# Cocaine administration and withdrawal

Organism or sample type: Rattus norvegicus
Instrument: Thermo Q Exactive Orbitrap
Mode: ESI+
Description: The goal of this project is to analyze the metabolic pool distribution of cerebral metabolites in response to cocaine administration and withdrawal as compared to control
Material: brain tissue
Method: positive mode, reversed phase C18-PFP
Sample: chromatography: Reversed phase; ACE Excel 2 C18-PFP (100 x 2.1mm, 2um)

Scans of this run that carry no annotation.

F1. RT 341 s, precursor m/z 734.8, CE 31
319.3 74
365.1 29
453.2 15
589.4 13
603.4 13
635.5 12
670.4 42
673.7 26
683.8 12
684.6 19
687.6 13
689.6 14
701.4 100
702.5 17
703.7 38
715.4 50
716.1 37
717.0 26

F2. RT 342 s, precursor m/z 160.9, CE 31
117.1 5
128.2 11
129.0 100
142.1 4
143.1 9

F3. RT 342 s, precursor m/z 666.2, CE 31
288.9 74
319.2 26
320.1 44
369.2 33
485.0 23
491.6 25
520.8 22
602.6 24
603.7 57
604.6 44
605.6 25
607.3 27
609.3 22
633.2 100
634.4 62
647.5 79
648.9 86
654.8 24

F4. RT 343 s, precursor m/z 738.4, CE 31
288.3 16
289.0 83
360.9 41
431.5 4
432.3 9
433.0 43
504.3 14
505.0 32
576.9 27
648.8 18
721.0 100

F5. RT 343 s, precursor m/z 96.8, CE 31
55.0 55
69.0 29
79.2 100

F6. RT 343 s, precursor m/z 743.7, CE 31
290.1 43
430.9 23
505.3 19
507.0 23
508.2 24
574.3 22
601.2 32
652.9 19
657.2 33
658.3 27
671.6 30
693.5 28
707.0 23
707.8 21
710.6 20
712.0 39
724.7 100
725.4 77

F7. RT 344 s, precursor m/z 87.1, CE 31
55.1 100
57.1 10
69.1 66

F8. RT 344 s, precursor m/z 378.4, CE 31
145.0 15
181.0 15
189.3 9
216.8 24
224.6 10
225.4 12
260.8 10
288.8 20
346.2 7
347.3 10
359.4 5
360.9 100

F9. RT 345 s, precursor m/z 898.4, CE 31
599.5 50
601.5 64
603.4 4
863.6 10
881.0 12
881.7 100

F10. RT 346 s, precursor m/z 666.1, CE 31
345.4 23
485.4 24
505.6 27
537.4 36
553.0 30
558.1 24
590.6 28
603.6 100
604.7 85
609.3 43
619.1 22
632.6 29
633.5 68
634.5 55
647.5 92
648.7 39
649.6 26
664.4 31

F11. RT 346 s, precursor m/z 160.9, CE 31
117.1 7
128.2 11
129.0 100
143.1 8

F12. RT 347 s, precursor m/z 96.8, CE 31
55.1 100
67.2 18
69.1 38
79.2 15

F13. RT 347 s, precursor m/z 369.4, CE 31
135.2 57
147.2 50
149.2 34
161.2 72
163.2 22
175.1 37
189.2 55
203.2 51
215.3 51
217.2 25
229.2 32
233.2 51
243.2 100
247.3 25
257.3 60
259.2 52
273.2 35
287.3 42

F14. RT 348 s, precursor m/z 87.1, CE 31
55.1 100
57.1 8
69.1 59

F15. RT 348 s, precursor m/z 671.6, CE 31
303.2 100
304.3 5
369.4 7
433.2 20

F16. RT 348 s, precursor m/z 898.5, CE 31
599.6 46
601.5 57
603.5 4
863.6 8
881.7 100

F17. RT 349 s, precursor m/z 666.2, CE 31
289.0 44
321.2 19
350.0 15
409.3 46
451.3 13
477.4 22
504.7 15
505.4 48
506.6 13
603.6 37
606.1 15
619.6 13
633.0 21
633.8 32
634.6 41
644.4 12
647.3 53
649.0 100

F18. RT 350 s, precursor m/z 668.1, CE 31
289.0 29
290.0 10
321.2 26
360.1 4
361.1 8
362.0 6
369.3 65
370.4 100
433.1 6
505.4 7
577.0 5
577.9 4
605.9 5
635.5 13
649.1 23
650.2 38

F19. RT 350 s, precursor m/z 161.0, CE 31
105.1 5
114.3 5
117.2 12
119.2 7
128.0 18
129.0 100
133.1 6
142.0 7
143.1 14
144.1 5

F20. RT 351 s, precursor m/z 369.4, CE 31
135.2 64
147.2 54
149.2 32
161.2 93
175.2 45
189.2 58
203.3 57
215.2 50
217.3 25
219.2 22
229.2 39
233.2 55
243.2 100
245.3 22
257.3 62
259.2 64
273.3 44
287.3 56

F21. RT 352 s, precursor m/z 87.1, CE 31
55.1 100
57.2 11
69.2 53

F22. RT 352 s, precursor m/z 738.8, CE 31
433.3 19
455.4 22
471.2 17
551.6 23
665.6 17
671.7 20
674.4 75
675.3 28
677.6 36
679.3 27
691.6 25
695.4 37
705.5 71
706.8 100
707.7 36
719.7 46
720.6 43
721.6 54

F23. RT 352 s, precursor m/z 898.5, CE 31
599.4 51
601.5 57
863.6 9
881.6 100

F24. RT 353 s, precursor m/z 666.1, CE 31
305.3 44
306.4 52
307.4 32
339.5 31
383.4 73
397.3 50
398.4 98
399.4 30
485.4 64
603.7 30
604.6 45
605.4 41
606.2 40
633.6 51
646.5 100
647.7 70
648.8 92
665.8 31

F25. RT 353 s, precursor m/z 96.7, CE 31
55.0 28
67.9 18
69.1 100
79.4 17
97.0 27

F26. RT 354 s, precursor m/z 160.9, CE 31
117.1 5
128.3 9
129.0 100
143.1 6

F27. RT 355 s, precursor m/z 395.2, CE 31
153.1 100
264.2 5
264.8 21

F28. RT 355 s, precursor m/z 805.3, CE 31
411.2 33
484.6 26
579.0 25
607.4 24
684.7 43
688.3 31
718.1 26
724.7 24
742.8 28
743.9 25
744.7 50
764.7 23
769.3 30
773.6 23
785.8 81
787.5 24
795.8 38
803.8 100

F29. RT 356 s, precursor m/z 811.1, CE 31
417.3 100

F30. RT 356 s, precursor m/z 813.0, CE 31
417.3 100
418.4 10
